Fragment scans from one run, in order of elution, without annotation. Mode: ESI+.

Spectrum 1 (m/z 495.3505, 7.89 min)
strong (>30%): 311.294
medium (5-30%): 89.060 133.085 177.110 221.140 312.298
weak (<5%): 107.075 267.267 313.301

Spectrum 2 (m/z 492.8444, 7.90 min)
strong (>30%): 311.294
medium (5-30%): 87.044 89.061 133.085 312.296
weak (<5%): 95.086 97.101 117.096 123.117 143.104 221.137 236.981 265.158 297.282 311.064 313.317 371.284 491.330

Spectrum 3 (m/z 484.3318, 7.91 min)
strong (>30%): 311.295
medium (5-30%): 89.058 95.086 133.085 166.090 173.161 177.112 210.117 267.270 312.297 313.305
weak (<5%): 81.031 97.101 109.099 153.091 175.128 205.195 377.225

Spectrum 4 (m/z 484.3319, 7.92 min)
strong (>30%): 311.296
medium (5-30%): 133.086 144.076 188.106 267.269 312.300
weak (<5%): 109.100 115.113 134.086 166.099 177.106 298.173 351.191 481.352 482.352

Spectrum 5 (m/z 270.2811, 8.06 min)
strong (>30%): 270.281
medium (5-30%): 182.196
weak (<5%): 154.160

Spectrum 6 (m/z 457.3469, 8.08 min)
strong (>30%): 457.350
medium (5-30%): 83.083 84.089 120.078 140.106 172.081 185.137 197.941 270.314 284.252 298.256 311.221 311.289 312.300 335.296 436.378 454.423 455.424

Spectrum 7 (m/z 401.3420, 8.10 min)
strong (>30%): 401.344
medium (5-30%): 115.074 135.115 151.098 173.136 185.140 195.127 208.214 219.201 300.174 311.294 327.339 358.318 381.325 383.293 399.229 399.263 399.310

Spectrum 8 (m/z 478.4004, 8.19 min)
strong (>30%): 311.296 312.296
medium (5-30%): 98.983 117.093 313.299 417.353 476.419
weak (<5%): 87.044 129.065 137.013 154.072 181.004 192.984 276.153 350.179 362.363 435.354 435.388

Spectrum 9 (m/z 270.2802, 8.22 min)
strong (>30%): 270.281
medium (5-30%): 90.051 97.100 153.086 207.210 227.973 252.268
weak (<5%): 226.004

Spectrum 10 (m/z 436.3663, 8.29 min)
strong (>30%): 98.984
medium (5-30%): 116.995
weak (<5%): 213.002 267.169

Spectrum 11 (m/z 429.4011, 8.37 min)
strong (>30%): 109.101
medium (5-30%): 110.106 127.113 267.270 393.372 411.385 427.303
weak (<5%): 111.117 128.115

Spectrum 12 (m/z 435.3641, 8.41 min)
strong (>30%): 98.983
medium (5-30%): 116.995 213.010 433.302
weak (<5%): 82.035 141.010 194.995 200.760 433.262

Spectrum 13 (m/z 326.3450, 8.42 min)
strong (>30%): 326.344
medium (5-30%): 83.085 187.170 283.901 284.292 310.308 324.326
weak (<5%): 235.873 257.264 285.253 285.279 309.313 310.174

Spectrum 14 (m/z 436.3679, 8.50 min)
strong (>30%): 98.984
medium (5-30%): 116.996 214.011 434.303
weak (<5%): 164.988 267.173

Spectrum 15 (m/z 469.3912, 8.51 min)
strong (>30%): 467.331 467.534
medium (5-30%): 124.076 127.084 149.006 175.148 200.179 202.026 215.053 263.240 284.181 316.195 327.823 393.336 415.018 466.526 466.569 467.268

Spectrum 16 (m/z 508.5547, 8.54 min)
strong (>30%): 508.548
medium (5-30%): 117.094 166.136 175.132 227.203 233.155 233.181 257.319 312.329 506.464
weak (<5%): 89.054 232.159 285.307 291.215 359.313 386.802 506.250 506.363

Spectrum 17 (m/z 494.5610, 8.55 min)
strong (>30%): 494.568
medium (5-30%): 89.053 91.066 98.985 112.124 147.912 148.063 155.013 191.183 199.169 247.034 267.170 269.265 297.281 315.228 388.732 434.369 463.429

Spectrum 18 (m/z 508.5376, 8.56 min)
strong (>30%): 117.092 146.114 166.130 175.136 311.290
medium (5-30%): 108.085 173.119 186.908 227.203 231.162 233.172 256.262 299.300 312.304 390.763 429.365 505.451 506.460

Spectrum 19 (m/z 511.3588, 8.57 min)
strong (>30%): 508.544 509.550 511.363
medium (5-30%): 99.079 140.143 175.130 227.195 256.265 257.265 311.169 311.297 451.389 508.483 509.263 509.450
weak (<5%): 108.083 200.050 277.183

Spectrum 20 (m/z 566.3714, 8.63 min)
strong (>30%): 227.201 310.310 566.372
medium (5-30%): 92.887 179.114 228.210 267.807 281.301 282.275 283.282 284.298 310.236 311.294 327.345 424.323 532.932 559.622 564.551

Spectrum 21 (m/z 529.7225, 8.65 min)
strong (>30%): 117.091 175.132 233.170
medium (5-30%): 99.080 108.089 115.077 118.092 124.077 146.111 176.142 227.196 233.219 291.212 303.256 359.044 360.146 407.309 527.397

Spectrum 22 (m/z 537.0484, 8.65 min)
strong (>30%): 117.091 282.279 283.282
medium (5-30%): 81.030 85.100 87.041 115.066 175.102 175.132 177.113 186.124 233.169 234.828 244.164 273.195 281.298 291.220 299.303

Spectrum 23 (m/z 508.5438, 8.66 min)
strong (>30%): 508.548
medium (5-30%): 256.264
weak (<5%): 116.110 117.091 123.114 143.008 161.131 175.131 284.290 285.292 293.179 303.804 339.322 370.342 379.038 407.153 465.364 506.923

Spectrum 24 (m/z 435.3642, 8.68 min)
strong (>30%): 98.984
medium (5-30%): 85.101 116.992 180.977 433.293
weak (<5%): 155.010 197.012 267.168

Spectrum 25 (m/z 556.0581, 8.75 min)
strong (>30%): 553.413
medium (5-30%): 81.071 117.092 137.098 175.131 186.237 205.194 210.113 227.207 233.178 240.738 242.210 300.128 300.292 538.343 553.342 553.612 554.408

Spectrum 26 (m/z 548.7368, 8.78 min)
strong (>30%): 117.091 175.132
medium (5-30%): 87.045 101.059 108.085 119.092 135.099 199.170 227.197 228.915 233.179 234.179 262.196 282.281 296.257 311.296 425.322 520.858

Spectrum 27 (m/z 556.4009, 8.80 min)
strong (>30%): 81.031 117.091 175.135 186.126 233.178 553.407 554.413
medium (5-30%): 87.042 146.113 203.131 204.154 215.146 244.169 291.217 447.287 553.853 554.290 554.367

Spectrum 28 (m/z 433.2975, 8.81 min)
strong (>30%): 98.983 433.301
medium (5-30%): 179.000 198.992 210.993 214.989 229.003
weak (<5%): 116.993 180.983 184.121 213.007 227.198 267.178 281.100 282.115 283.084 315.107 383.370

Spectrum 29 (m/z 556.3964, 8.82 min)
strong (>30%): 117.090 175.133 233.175
medium (5-30%): 81.030 87.042 166.130 186.125 204.154 215.146 234.182 244.174 291.216 389.252 429.286 487.328 545.378 553.411 554.431

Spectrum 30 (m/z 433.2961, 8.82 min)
strong (>30%): 98.983
medium (5-30%): 116.996 179.003 194.996 197.015 210.993 213.005 229.001 267.086 283.089
weak (<5%): 151.082 182.989 198.992 213.970 215.988 230.006 247.013 395.327

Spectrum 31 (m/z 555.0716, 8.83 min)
strong (>30%): 117.090 175.133
medium (5-30%): 81.030 101.094 118.094 133.085 176.139 186.123 215.144 233.180 244.166 274.200 291.216 302.707 407.313 418.284 487.310 536.534

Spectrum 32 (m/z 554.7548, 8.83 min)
strong (>30%): 117.090 175.131
medium (5-30%): 81.032 99.079 101.095 115.081 118.093 157.122 175.819 204.149 215.143 233.170 244.175 262.194 291.210 311.215 349.254 447.295

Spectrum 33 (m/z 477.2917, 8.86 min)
strong (>30%): 98.983 253.043 309.109 365.172
medium (5-30%): 100.986 123.111 138.008 212.240 254.048 267.167 271.054 311.289 366.173 421.226 422.243 435.371 439.227 477.296

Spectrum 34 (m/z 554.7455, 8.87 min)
strong (>30%): 81.029 117.090 175.133 186.124 233.176
medium (5-30%): 108.085 157.103 157.122 178.134 196.142 215.149 244.164 311.294 313.199 436.337 551.509 551.636 552.502

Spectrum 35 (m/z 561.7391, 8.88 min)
strong (>30%): 282.282 559.380
medium (5-30%): 81.065 84.046 116.088 175.134 186.124 206.142 244.169 275.120 291.206 310.313 400.758 421.153 515.308 547.338 558.385 559.514

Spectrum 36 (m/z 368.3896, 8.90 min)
strong (>30%): 368.393
medium (5-30%): 81.067 97.097 117.069 144.136 153.118 156.143 162.102 179.104 183.186 184.168 189.124 200.201 284.298 299.056 349.327 353.269 366.369

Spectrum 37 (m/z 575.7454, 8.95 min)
strong (>30%): 117.091 175.132 176.139 186.128 215.147 244.163
medium (5-30%): 81.071 118.095 233.173 253.849 279.239 282.278 389.258 389.333 425.309 430.285 568.645 572.418

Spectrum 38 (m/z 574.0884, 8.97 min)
strong (>30%): 117.091 175.131 186.123 215.144
medium (5-30%): 81.031 87.044 99.079 108.085 204.151 233.177 234.176 244.163 259.859 331.218 389.254 545.361 571.424 572.046

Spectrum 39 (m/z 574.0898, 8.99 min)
strong (>30%): 117.091 175.130 186.122 233.177 273.185
medium (5-30%): 81.030 99.079 101.095 108.085 146.115 204.156 215.146 234.178 244.165 291.218 339.328 571.412 572.432

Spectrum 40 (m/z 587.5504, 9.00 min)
strong (>30%): 587.553
medium (5-30%): 87.044 99.084 102.062 117.090 156.093 159.105 175.131 212.116 216.154 267.177 363.060 419.250 558.009 564.357 585.416 585.467 586.048

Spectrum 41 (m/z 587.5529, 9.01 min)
strong (>30%): 587.545
medium (5-30%): 87.042 115.077 117.091 137.106 152.146 168.867 169.124 186.125 233.171 255.226 267.179 418.076 443.209 558.019 585.411 585.454 585.487

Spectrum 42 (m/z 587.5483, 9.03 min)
strong (>30%): 587.552
medium (5-30%): 175.132 233.172 558.015 585.481 586.037
weak (<5%): 98.983 99.081 115.074 135.113 151.074 159.138 286.861 311.219 335.247 403.238 407.291 475.185

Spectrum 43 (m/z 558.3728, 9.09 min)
strong (>30%): 89.058 105.038 117.093 124.088 142.867 175.134 203.127 211.172 229.206 256.232 391.207 447.283 503.334 515.320 555.374 555.437 556.360 556.433

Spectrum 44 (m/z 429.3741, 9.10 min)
strong (>30%): 427.299 429.375
medium (5-30%): 140.071 149.097 163.111 165.087 167.070 175.110 177.091 188.078 201.086 203.108 205.124 281.100 303.231 381.273 409.373 427.262

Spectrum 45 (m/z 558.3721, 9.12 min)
strong (>30%): 87.045 108.084 111.120 113.064 118.088 124.076 124.090 145.101 262.831 289.217 302.255 316.301 476.305 513.361 555.403 556.448 558.374
medium (5-30%): 247.205

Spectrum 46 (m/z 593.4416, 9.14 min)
strong (>30%): 117.091 175.134 215.143 273.194 310.309
medium (5-30%): 81.029 99.040 108.086 115.076 186.124 233.183 244.167 291.209 311.299 311.349 545.372 591.399 593.437

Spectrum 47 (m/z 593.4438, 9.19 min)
strong (>30%): 117.090 175.134 186.123 215.147 233.177 244.165 310.314
medium (5-30%): 81.032 115.077 157.106 166.125 204.156 234.177 273.186 313.201 407.302 590.418 591.410

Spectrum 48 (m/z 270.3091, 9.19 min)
strong (>30%): 126.024 135.080 156.017 199.152 208.166 235.200

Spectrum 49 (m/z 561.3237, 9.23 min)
strong (>30%): 282.279 310.310 559.384 561.323
medium (5-30%): 117.093 124.089 228.206 281.294 299.310 309.323 311.315 327.337 443.260 559.298
weak (<5%): 79.065 175.140 469.327 559.520

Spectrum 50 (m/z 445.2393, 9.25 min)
strong (>30%): 443.334 445.241
medium (5-30%): 85.099 107.967 117.090 123.114 139.075 148.132 193.200 204.115 210.137 326.246 342.017 359.023 399.225 417.370 443.199 443.293

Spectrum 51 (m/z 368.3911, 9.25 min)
strong (>30%): 368.392
medium (5-30%): 84.048 95.085 148.116 149.088 183.183 243.128 255.254 269.975 283.014 285.008 296.119 312.330 324.361 355.073 358.902 362.376 366.328

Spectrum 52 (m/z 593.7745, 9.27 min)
strong (>30%): 117.090 175.132 233.173
medium (5-30%): 81.030 99.080 115.074 137.110 166.128 176.137 186.124 215.146 244.165 291.214 310.315 327.340 355.072 389.254 447.288

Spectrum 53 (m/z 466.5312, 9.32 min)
strong (>30%): 466.536
medium (5-30%): 98.984 121.058 133.086 175.109 225.033 239.146 267.141 289.142 289.177 335.156 349.336 421.345 422.362
weak (<5%): 155.093 178.111 240.157 448.371

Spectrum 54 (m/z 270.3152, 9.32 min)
strong (>30%): 270.313
medium (5-30%): 193.159 268.761

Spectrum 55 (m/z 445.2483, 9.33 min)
strong (>30%): 443.336
medium (5-30%): 85.099 139.079 203.172 219.136 223.060 281.044 289.170 297.201 319.894 339.308 341.194 389.344 399.227 400.243 429.085 441.913 443.130

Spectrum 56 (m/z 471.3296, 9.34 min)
strong (>30%): 471.329
medium (5-30%): 98.983 113.023 155.105 183.983 191.092 217.196 409.221 431.291 468.425 468.824
weak (<5%): 155.023 175.103 377.164 385.293 441.224 447.373

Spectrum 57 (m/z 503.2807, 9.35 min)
strong (>30%): 457.271 501.321 503.282
medium (5-30%): 230.138 236.176 258.227 262.176 283.248 285.225 311.295 319.143 335.289 411.426 424.093 453.153 458.279 487.486 501.357

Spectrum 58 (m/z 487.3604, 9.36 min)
strong (>30%): 487.362
medium (5-30%): 117.090 119.086 204.170 233.151 247.013 264.842 383.284 468.368 484.379 485.341 485.382 485.471
weak (<5%): 216.171 443.261

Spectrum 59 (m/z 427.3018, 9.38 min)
strong (>30%): 427.305
medium (5-30%): 99.120 117.091 124.104 137.097 139.075 139.112 149.101 164.824 175.110 195.166 261.119 294.212 311.287 343.156 408.385 410.313 425.295

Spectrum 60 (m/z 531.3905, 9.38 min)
strong (>30%): 531.385
medium (5-30%): 75.067 88.047 161.133 203.131 207.045 247.846 276.194 282.284 284.297 296.263 362.760 364.214 427.045 485.301 528.458 529.279 529.333

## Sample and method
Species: Homo sapiens
Acquired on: maXis impact HD
Preparation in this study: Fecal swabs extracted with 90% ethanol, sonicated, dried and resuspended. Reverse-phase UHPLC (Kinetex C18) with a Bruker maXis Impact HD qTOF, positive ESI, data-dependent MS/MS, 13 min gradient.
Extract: 90% ethanol-water
Method: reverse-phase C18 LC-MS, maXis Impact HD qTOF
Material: stool (fecal swab)
Title: American Gut Phase 1 - Metabolomics
Keywords: human, stool, fecal, metabolome
MassIVE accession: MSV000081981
